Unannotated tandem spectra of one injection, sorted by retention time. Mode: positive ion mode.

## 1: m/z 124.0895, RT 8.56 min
124.0887 (9999) 120.1300 (961) 95.0492 (850)

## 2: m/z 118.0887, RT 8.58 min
118.0894 (9999) 77.7893 (145)

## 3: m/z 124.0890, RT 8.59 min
124.0898 (9999) 106.0744 (1005) 79.0567 (818) 107.0655 (818)

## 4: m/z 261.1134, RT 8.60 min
261.1151 (9999) 220.9704 (2469) 123.0802 (2198) 242.1569 (2079)
189.1262 (1626) 206.8575 (1385) 116.0559 (1355) 243.1354 (1295)
259.3214 (1144) 245.1511 (1114) 225.1534 (994) 257.7425 (632)

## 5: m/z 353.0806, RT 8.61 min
351.2155 (9999) 337.1073 (6979) 185.0858 (6701) 134.1670 (5661)
306.2700 (5661) 331.8289 (5661) 334.3175 (5283) 101.0678 (5094)
313.1790 (5000) 335.2413 (5000) 109.1072 (4905) 351.1829 (4905)
173.0955 (4810) 151.1126 (4716) 133.0870 (4624) 265.1573 (4624)
117.0925 (4435) 293.2888 (4340)

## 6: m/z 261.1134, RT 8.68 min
261.1123 (9999) 207.1439 (1192) 225.1449 (1153) 143.1044 (1135)
173.1194 (981) 209.8994 (923) 159.1211 (904) 245.1703 (904)
209.1657 (865) 259.0947 (865) 134.0637 (827) 213.2592 (596)
253.0068 (596)

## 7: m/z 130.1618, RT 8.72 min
130.1617 (9999) 89.9961 (276) 88.0038 (256) 86.0991 (246)
111.0246 (226) 115.9874 (226) 94.0344 (206) 95.9154 (163)
113.1175 (153) 116.9764 (143) 101.0818 (80)

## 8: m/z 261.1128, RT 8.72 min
261.1111 (9999) 150.9831 (1390) 149.1058 (1324) 171.9832 (1148)
207.1378 (1016) 182.1257 (839) 187.1060 (839) 189.1262 (552)
257.0123 (287) 196.8634 (199) 224.9656 (132)

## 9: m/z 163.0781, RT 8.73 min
105.0363 (9999) 163.0819 (6933) 100.8521 (4846) 114.9557 (4477)
116.9678 (4050) 105.0694 (3435) 115.9682 (1902) 139.0481 (613)

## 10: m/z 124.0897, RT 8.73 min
124.0897 (9999) 110.8813 (91)

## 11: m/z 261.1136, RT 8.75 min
261.1133 (9999) 93.0713 (1145) 211.0355 (1059) 167.1149 (991)
183.1037 (991) 113.0352 (957) 158.8228 (871) 122.9900 (752)
256.1815 (735) 236.8997 (632) 245.2231 (581) 237.9012 (376)
234.7568 (342) 218.8895 (308)

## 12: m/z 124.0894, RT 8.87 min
124.0896 (9999) 123.0918 (1343) 124.0376 (505) 123.9663 (172)
124.1590 (118)

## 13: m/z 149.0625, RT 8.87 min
149.0639 (9999) 106.0437 (1598) 124.0239 (1510) 130.8540 (1225)
91.0573 (941) 86.1129 (897) 105.0341 (897) 116.9745 (744)

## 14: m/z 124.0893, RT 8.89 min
124.0900 (9999) 95.0919 (509) 83.0654 (477) 106.0785 (453)

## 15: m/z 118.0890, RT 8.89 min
118.0885 (9999) 110.2711 (1755) 80.6090 (1011) 99.9857 (585)
106.5191 (425)

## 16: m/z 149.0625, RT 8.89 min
149.0623 (9999) 105.0351 (3056) 123.9663 (1115) 118.0432 (115)

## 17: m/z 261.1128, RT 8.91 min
261.1127 (9999) 80.8823 (1428) 109.1010 (1428) 144.1047 (1380)
172.1215 (1380) 113.0330 (1332) 189.1263 (1307) 233.8985 (1307)
104.9452 (1235) 207.1378 (1211) 139.0786 (944) 178.0100 (871)
243.1169 (581) 184.1001 (315)

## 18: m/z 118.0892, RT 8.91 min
118.0892 (9999) 106.0579 (1763)

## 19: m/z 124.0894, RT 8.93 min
124.0900 (9999) 106.0742 (663) 75.9644 (431)

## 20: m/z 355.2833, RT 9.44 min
355.2846 (9999) 339.1838 (1211) 101.0739 (1177) 95.0880 (1126)
353.2304 (1109) 116.1139 (1092) 332.0175 (1007) 181.0490 (887)
281.1319 (870) 311.1633 (819) 175.2074 (716) 285.9081 (699)
353.3537 (665) 349.3260 (648) 283.1720 (614) 340.1767 (614)
309.1959 (597) 311.2194 (597)

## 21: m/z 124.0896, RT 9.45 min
124.0899 (9999) 105.9567 (457) 108.0757 (433)

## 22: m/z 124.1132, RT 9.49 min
124.1142 (9999) 105.9800 (834) 111.9034 (752) 82.0966 (465)
89.9983 (438)

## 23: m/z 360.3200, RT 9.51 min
163.1409 (9999) 105.0761 (3952) 164.1441 (2893) 91.0920 (1415)
202.1399 (799) 358.3709 (745) 100.8867 (713) 280.3431 (691)
358.4241 (659) 83.0826 (648) 163.0554 (637) 150.1212 (626)
172.1821 (605) 309.3140 (572) 95.1165 (551) 116.9803 (540)
278.2830 (540) 185.1539 (529)

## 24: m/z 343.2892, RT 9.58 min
163.1406 (9999) 105.0745 (3918) 341.3728 (2086) 164.1469 (1985)
309.3239 (1553) 235.1763 (1399) 341.3345 (1399) 118.0087 (1374)
227.2169 (1374) 341.4078 (1374) 133.1430 (1297) 259.2262 (1272)
299.2955 (1221) 164.1749 (1196) 281.2868 (1171) 255.2258 (1145)
296.3140 (1145) 327.3319 (1094)

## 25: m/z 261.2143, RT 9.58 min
177.1565 (9999) 197.2213 (9574) 177.0533 (7574) 259.2006 (7574)
90.8741 (6856) 145.0831 (6714) 230.9694 (6285) 203.1424 (6142)
192.9753 (5999) 220.9552 (5571) 259.2230 (5428) 131.0885 (3857)
130.8360 (3714) 131.9344 (2857) 244.2411 (2571) 120.1260 (1571)

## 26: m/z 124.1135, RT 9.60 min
124.1137 (9999) 123.1190 (1167) 124.0623 (674) 124.0278 (604)
124.0898 (483)

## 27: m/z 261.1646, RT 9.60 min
261.1646 (9999) 143.1248 (1495) 169.1553 (1292) 181.1696 (1217)
230.2731 (1199) 143.0131 (1144) 228.9747 (1107) 242.1669 (1070)
243.1454 (1033) 160.1011 (1014) 80.9641 (959) 233.9469 (959)
208.1864 (941) 90.0720 (867) 179.1071 (867) 220.9129 (811)
169.1269 (701) 234.9636 (664)

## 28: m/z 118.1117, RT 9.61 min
118.1123 (9999) 117.1325 (2863) 116.9991 (2812) 118.1502 (2031)

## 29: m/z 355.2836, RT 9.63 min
355.2875 (9999) 105.0348 (1117) 353.2263 (1031) 182.8938 (917)
351.1227 (903) 353.1855 (831) 312.3391 (817) 353.0720 (774)
165.1319 (745) 338.1778 (688) 212.1342 (673) 271.1697 (673)
282.1627 (644) 311.2124 (644) 97.9469 (616) 218.0403 (616)
272.9632 (602) 127.1468 (573)

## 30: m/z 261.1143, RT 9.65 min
261.1136 (9999) 236.9027 (1220) 217.1460 (935) 225.1149 (919)
90.9756 (856) 130.1590 (792) 222.0890 (697) 245.1545 (618)
131.1155 (586) 235.1376 (491) 222.2193 (285) 164.1194 (206)
189.2220 (95)

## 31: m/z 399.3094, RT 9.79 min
399.3102 (9999) 84.0848 (811) 355.1982 (696) 337.1081 (611)
80.9538 (582) 397.2418 (553) 256.8946 (506) 156.1411 (496)
213.1168 (467) 177.1069 (458) 253.8800 (449) 397.2923 (429)
255.0627 (420) 283.1519 (420) 381.2114 (420) 282.8577 (410)
397.2084 (410) 269.8750 (401)

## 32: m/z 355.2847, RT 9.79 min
355.2856 (9999) 353.0837 (1083) 264.0194 (989) 141.0997 (958)
205.1174 (958) 117.0927 (911) 269.8783 (879) 271.1534 (785)
311.1914 (785) 168.0412 (738) 353.2712 (738) 340.1180 (706)
310.3154 (691) 309.1679 (675) 340.1877 (628) 308.9337 (597)
334.0235 (518) 268.0071 (502)

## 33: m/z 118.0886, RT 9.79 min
118.0899 (9999) 117.9870 (2798) 117.8553 (1339) 118.1555 (506)

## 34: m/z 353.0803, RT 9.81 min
351.2160 (9999) 353.0781 (4426) 221.2395 (2568) 251.1948 (2451)
133.0871 (2411) 281.1718 (2253) 109.1051 (2213) 127.1154 (2015)
337.2644 (2015) 331.2969 (1937) 329.1621 (1817) 267.1681 (1778)
151.0991 (1739) 223.1031 (1739) 203.1293 (1621) 333.2028 (1621)
145.1015 (1581) 183.1008 (1581)

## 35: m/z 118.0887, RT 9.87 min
118.0902 (9999) 114.9603 (4218) 94.3723 (469)

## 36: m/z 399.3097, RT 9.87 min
399.3101 (9999) 397.2225 (875) 285.8145 (659) 381.3944 (615)
299.1637 (605) 338.1053 (594) 223.1511 (572) 242.2844 (572)
87.0563 (561) 162.0179 (529) 234.0906 (529) 174.1148 (507)
271.1538 (507) 339.1844 (486) 397.3037 (486) 90.0548 (475)
322.1180 (464) 311.2879 (453)

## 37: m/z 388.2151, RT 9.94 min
163.0750 (9999) 259.7416 (9886) 341.1936 (8814) 263.0840 (7622)
296.0979 (6903) 247.8826 (6787) 218.9192 (6431) 177.1151 (6191)
386.2468 (6071) 299.1809 (5955) 205.1092 (5835) 241.1101 (5359)
306.2221 (4763) 371.2186 (4643) 249.9211 (4167) 283.2695 (4167)
326.9558 (4167) 386.3210 (4167)

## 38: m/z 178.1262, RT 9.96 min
178.1265 (9999) 119.0539 (1546) 91.0558 (1040) 120.0976 (843)
105.0331 (619) 131.9754 (572) 155.9387 (572) 148.0814 (553)
139.9925 (543) 149.9718 (525) 153.9402 (525) 94.9061 (515)
143.9646 (515) 120.0562 (487) 136.1062 (487) 129.0505 (478)
114.8390 (412) 161.9700 (412)

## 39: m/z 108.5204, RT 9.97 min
98.0156 (9999) 87.0064 (7006) 86.0116 (4714) 96.0113 (2549)
88.0086 (2517) 90.9531 (2420) 107.0184 (2420) 97.0129 (2325)
78.0014 (2229) 91.0119 (1975) 91.0574 (1815) 81.9407 (1656)
98.9668 (1019) 99.9958 (701) 100.1310 (541)

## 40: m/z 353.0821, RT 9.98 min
353.0816 (9999) 351.2146 (5507) 230.1416 (2485) 250.9435 (2317)
263.8424 (2033) 326.2016 (1892) 268.9149 (1864) 284.8107 (1864)
351.1831 (1808) 306.8452 (1752) 331.0084 (1752) 141.9998 (1723)
285.1932 (1723) 334.3949 (1638) 197.0928 (1582) 321.8363 (1582)
329.9713 (1582) 337.8972 (1554)

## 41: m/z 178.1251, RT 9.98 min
178.1279 (9999) 141.9622 (4519) 163.9695 (4121) 125.9976 (2881)
162.0078 (2800) 88.9397 (2759) 119.0544 (2719) 135.9285 (2680)
153.9411 (2680) 108.0842 (2519) 123.0189 (2519) 157.9700 (2480)
155.9826 (2400) 163.0164 (2320) 115.9706 (2280) 136.9306 (2120)
154.0324 (2120) 135.9670 (2040)

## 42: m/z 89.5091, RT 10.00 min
87.0064 (9999) 78.0004 (1327) 79.0198 (810) 86.0094 (659)
88.0071 (559) 82.9994 (498) 80.0360 (130) 86.9818 (128)
82.9836 (113)

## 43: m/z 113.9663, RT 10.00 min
113.9660 (9999) 90.9497 (1865) 102.0123 (763) 100.0112 (478)
99.0107 (436) 100.9509 (400) 101.0116 (384) 91.0038 (379)
90.0035 (353) 108.9608 (353) 103.0153 (296) 112.0984 (291)
95.0935 (254) 84.9599 (249) 93.0211 (239) 102.9871 (229)

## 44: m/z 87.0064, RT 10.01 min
87.0066 (9999) 78.0011 (4733) 77.0022 (3589)

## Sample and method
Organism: Homo sapiens
Mass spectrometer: maXis
Preparation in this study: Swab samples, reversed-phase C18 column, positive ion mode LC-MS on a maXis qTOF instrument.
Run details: material: swab, nose; method: C18 column, positive mode, maXis
Title: Surferbiome Morocco
